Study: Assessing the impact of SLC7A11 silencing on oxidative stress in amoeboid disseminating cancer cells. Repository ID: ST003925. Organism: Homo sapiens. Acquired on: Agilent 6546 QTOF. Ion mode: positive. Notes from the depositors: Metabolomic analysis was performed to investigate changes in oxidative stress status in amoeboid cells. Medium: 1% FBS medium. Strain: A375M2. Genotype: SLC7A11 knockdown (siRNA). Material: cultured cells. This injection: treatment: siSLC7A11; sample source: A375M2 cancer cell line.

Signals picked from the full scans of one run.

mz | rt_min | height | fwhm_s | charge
355.328 | 13.14 | 4.4e5 | 6 | 1
346.255 | 13.46 | 8.1e4 | 6 | 1
287.303 | 13.47 | 4.9e5 | 5 | 1
270.276 | 13.47 | 3.9e4 | 5 | 1
269.133 | 13.49 | 4.9e4 | 8 | 1
357.344 | 13.51 | 4.4e5 | 7 | 1
328.160 | 13.52 | 3.6e5 | 6 | 1
375.354 | 13.52 | 5.3e4 | 8 | 1
357.084 | 13.59 | 5.5e4 | 6 | 1
485.165 | 13.64 | 4.2e4 | 6 | 1
341.349 | 13.64 | 2.8e4 | 6 | 1
446.214 | 13.66 | 4.9e4 | 5 | 1
236.898 | 14.26 | 3.0e4 | 248 | -
536.278 | 14.34 | 3.5e4 | 4 | 1
444.354 | 14.36 | 3.4e4 | 5 | 1
242.282 | 14.39 | 4.6e4 | 5 | 1
496.335 | 14.46 | 4.9e4 | 54 | 1
518.317 | 14.46 | 2.8e4 | 56 | -
359.324 | 14.47 | 1.2e5 | 6 | 1
648.222 | 14.51 | 1.1e5 | 6 | 1
608.230 | 14.51 | 3.7e4 | 6 | 1
368.324 | 14.61 | 2.9e5 | 5 | 1
523.175 | 14.62 | 2.8e4 | 6 | 1
550.428 | 14.67 | 4.2e4 | 5 | 1
406.199 | 14.72 | 1.2e5 | 5 | 1
345.084 | 14.74 | 4.8e4 | 6 | 1
320.256 | 14.76 | 1.2e5 | 6 | 1
147.079 | 14.76 | 3.6e4 | 4 | 1
336.250 | 14.77 | 4.9e4 | 5 | 1
257.134 | 14.91 | 1.7e5 | 7 | 1
274.272 | 14.91 | 5.5e4 | 5 | 1
355.365 | 14.92 | 2.4e5 | 8 | 1
213.144 | 14.92 | 1.4e5 | 6 | 1
338.339 | 14.94 | 3.4e4 | 7 | -
423.366 | 14.96 | 1.6e5 | 5 | 1
318.298 | 14.97 | 5.0e4 | 5 | 1
523.176 | 14.99 | 1.5e5 | 5 | 1
339.371 | 15.09 | 1.4e6 | 8 | 1
322.344 | 15.09 | 2.0e5 | 8 | 1
505.331 | 15.12 | 3.2e4 | 14 | 1
399.196 | 15.14 | 4.1e4 | 19 | 1
249.219 | 15.14 | 3.6e4 | 13 | 1
373.116 | 15.34 | 2.8e4 | 7 | 1
351.134 | 15.36 | 7.9e4 | 6 | 1
397.180 | 15.37 | 3.2e4 | 13 | 1
288.287 | 15.41 | 5.5e4 | 4 | 1
648.222 | 15.41 | 3.9e4 | 5 | 1
261.222 | 15.46 | 6.5e4 | 5 | 1
288.288 | 15.64 | 3.9e4 | 5 | 1
648.223 | 15.67 | 4.2e5 | 6 | 1
214.251 | 15.67 | 1.3e5 | 6 | 1
664.196 | 15.67 | 5.3e4 | 6 | 1
431.091 | 15.72 | 6.3e4 | 5 | 1
453.073 | 15.72 | 3.6e4 | 6 | 1
230.246 | 15.77 | 3.4e4 | 6 | 1
273.089 | 15.87 | 6.6e4 | 6 | 1
355.329 | 15.89 | 4.0e4 | 6 | 1
158.153 | 16.02 | 6.1e4 | 7 | 1
342.371 | 16.06 | 4.4e4 | 5 | 1
648.223 | 16.11 | 7.3e4 | 7 | 1
225.147 | 16.12 | 7.3e4 | 7 | 1
247.129 | 16.12 | 5.0e4 | 6 | 1
265.103 | 16.26 | 5.3e4 | 6 | 1
325.319 | 16.27 | 3.8e4 | 7 | 1
455.222 | 16.29 | 2.9e4 | 9 | 1
412.351 | 16.31 | 1.0e5 | 5 | 1
773.269 | 16.32 | 4.1e4 | 5 | 1
265.103 | 16.41 | 5.9e4 | 6 | 1
368.325 | 16.42 | 1.7e5 | 5 | 1
522.352 | 16.42 | 4.1e4 | 27 | 1
544.334 | 16.42 | 2.9e4 | 30 | 1
309.129 | 16.44 | 7.7e4 | 6 | 1
253.262 | 16.51 | 1.2e5 | 6 | 1
382.340 | 16.51 | 4.1e4 | 5 | 1
337.124 | 16.54 | 5.5e4 | 6 | 1
214.251 | 16.57 | 1.7e5 | 5 | 1
309.129 | 16.62 | 7.0e4 | 6 | 1
270.314 | 16.66 | 5.3e4 | 5 | 1
300.287 | 16.66 | 3.3e4 | 5 | 1
311.144 | 16.67 | 1.3e5 | 11 | 1
287.084 | 16.72 | 6.0e4 | 10 | 1
340.353 | 16.72 | 3.8e4 | 11 | 1
339.335 | 16.74 | 1.4e6 | 6 | 1
553.384 | 16.81 | 5.4e4 | 42 | 1
537.391 | 16.82 | 2.4e5 | 38 | 1
367.207 | 16.84 | 5.8e4 | 5 | 1
413.264 | 16.84 | 5.7e4 | 23 | 1
417.141 | 16.86 | 4.6e4 | 4 | 1
333.165 | 16.87 | 2.6e5 | 6 | 1
311.183 | 16.89 | 4.9e4 | 6 | 1
255.121 | 16.89 | 3.2e4 | 6 | 1
355.147 | 16.89 | 3.1e4 | 6 | 1
112.075 | 16.94 | 3.6e4 | 9 | -
308.293 | 16.94 | 3.1e4 | 8 | 1
339.336 | 16.96 | 1.7e7 | 10 | 1
270.277 | 16.96 | 2.8e5 | 9 | 1
340.363 | 16.96 | 2.6e5 | 7 | -
114.090 | 16.96 | 1.5e5 | 9 | 1
226.251 | 16.96 | 1.0e5 | 9 | 1
321.324 | 16.96 | 7.1e4 | 9 | 1
266.282 | 16.96 | 6.1e4 | 9 | 1
713.639 | 16.96 | 5.7e4 | 5 | 1
297.288 | 16.96 | 4.3e4 | 5 | 1
128.106 | 16.96 | 3.9e4 | 8 | 1
280.298 | 16.96 | 3.1e4 | 9 | 1
268.262 | 16.96 | 3.1e4 | 10 | 1
466.397 | 17.06 | 3.2e4 | 4 | 1
451.161 | 17.07 | 2.9e4 | 5 | 1
304.298 | 17.12 | 4.5e6 | 5 | 1
212.236 | 17.12 | 2.4e5 | 5 | 1
242.282 | 17.12 | 8.4e4 | 7 | 1
553.366 | 17.21 | 9.0e4 | 13 | 1
412.318 | 17.24 | 5.8e4 | 4 | 1
437.191 | 17.29 | 1.1e6 | 7 | 1
453.165 | 17.29 | 8.6e5 | 7 | 1
867.366 | 17.29 | 1.1e5 | 5 | 1
474.257 | 17.29 | 1.1e5 | 8 | 1
851.392 | 17.29 | 6.2e4 | 5 | 1
415.209 | 17.29 | 5.8e4 | 5 | 1
827.465 | 17.29 | 5.1e4 | 8 | 1
342.371 | 17.29 | 3.5e4 | 5 | 1
951.593 | 17.31 | 5.6e4 | 7 | 1
464.382 | 17.36 | 1.3e5 | 6 | 1
434.333 | 17.39 | 4.6e4 | 5 | 1
340.355 | 17.41 | 3.7e4 | 5 | 1
268.298 | 17.44 | 6.4e4 | 6 | 1
395.165 | 17.44 | 4.3e4 | 11 | 1
266.283 | 17.46 | 1.9e5 | 6 | 1
323.145 | 17.49 | 1.1e6 | 6 | 1
339.118 | 17.51 | 5.5e4 | 9 | 1
321.129 | 17.57 | 5.4e4 | 5 | 1
409.181 | 17.57 | 3.6e4 | 10 | 1
919.473 | 17.64 | 4.3e4 | 6 | 1
257.113 | 17.69 | 1.1e5 | 7 | 1
399.146 | 17.69 | 7.3e4 | 5 | 1
298.345 | 17.72 | 1.4e5 | 5 | 1
553.366 | 17.77 | 1.2e5 | 51 | 1
411.196 | 17.79 | 5.4e4 | 18 | -
963.498 | 18.02 | 3.5e4 | 5 | 1
919.473 | 18.09 | 8.1e4 | 5 | 1
525.227 | 18.09 | 4.1e4 | 13 | 1
516.376 | 18.11 | 2.0e5 | 5 | 1
453.207 | 18.12 | 2.2e5 | 14 | 1
478.319 | 18.14 | 6.6e5 | 5 | 1
435.196 | 18.16 | 1.3e5 | 5 | 1
495.217 | 18.17 | 5.2e4 | 7 | 1
332.330 | 18.22 | 6.0e6 | 4 | 1
240.267 | 18.22 | 2.8e5 | 4 | 1
402.355 | 18.24 | 7.9e4 | 7 | 1
601.249 | 18.24 | 2.8e4 | 6 | 1
339.110 | 18.27 | 1.5e5 | 6 | 1
524.271 | 18.27 | 4.9e4 | 6 | 1
502.290 | 18.27 | 3.9e4 | 6 | 1
729.384 | 18.27 | 3.1e4 | 5 | 1
147.079 | 18.27 | 3.1e4 | 5 | 1
451.191 | 18.29 | 1.0e5 | 9 | 1
167.069 | 18.29 | 3.1e4 | 6 | 1
323.157 | 18.29 | 2.8e4 | 6 | 1
823.309 | 18.31 | 6.6e4 | 7 | 1
312.361 | 18.39 | 4.5e4 | 5 | 1
429.237 | 18.44 | 1.3e5 | 52 | 1
284.329 | 18.46 | 1.0e5 | 5 | 1
411.355 | 18.46 | 4.1e4 | 5 | 1
423.196 | 18.46 | 3.5e4 | 10 | 1
413.307 | 18.49 | 6.7e4 | 15 | -
381.179 | 18.49 | 3.7e4 | 5 | 1
359.198 | 18.51 | 4.1e4 | 6 | 1
326.377 | 18.56 | 1.2e7 | 5 | 1
186.220 | 18.56 | 1.6e5 | 5 | 1
184.205 | 18.56 | 3.2e4 | 5 | 1
298.345 | 18.61 | 5.3e4 | 6 | 1
413.264 | 18.66 | 2.0e6 | 66 | 1
392.285 | 18.67 | 3.3e4 | 51 | -
279.157 | 18.69 | 2.8e4 | 49 | 1
803.539 | 18.71 | 5.2e5 | 27 | 1
927.666 | 18.71 | 2.4e5 | 89 | 1
413.307 | 18.71 | 7.2e4 | 25 | -
149.022 | 18.72 | 1.8e5 | 53 | 1
301.139 | 18.72 | 5.0e4 | 50 | -
391.282 | 18.74 | 1.0e5 | 53 | -
415.270 | 18.76 | 9.3e4 | 63 | -
549.234 | 18.76 | 5.0e4 | 5 | 1
773.398 | 18.84 | 7.1e4 | 6 | 1
383.123 | 18.84 | 6.2e4 | 6 | 1
879.515 | 18.84 | 4.4e4 | 6 | 1
365.112 | 18.86 | 8.1e4 | 6 | 1
324.360 | 18.86 | 5.7e4 | 12 | 1
367.128 | 18.89 | 3.5e4 | 6 | 1
413.190 | 18.92 | 3.0e4 | 6 | 1
371.115 | 18.94 | 1.3e5 | 5 | 1
598.247 | 18.94 | 3.8e4 | 6 | 1
761.389 | 18.94 | 3.3e4 | 6 | 1
576.266 | 18.96 | 8.2e4 | 7 | 1
554.284 | 18.96 | 7.5e4 | 6 | 1
147.079 | 18.96 | 4.3e4 | 5 | 1
360.360 | 18.97 | 2.8e5 | 4 | 1
509.233 | 19.01 | 1.0e5 | 7 | 1
430.386 | 19.06 | 9.2e4 | 6 | 1
431.295 | 19.08 | 3.8e4 | 7 | 1
387.269 | 19.11 | 8.2e4 | 7 | 1
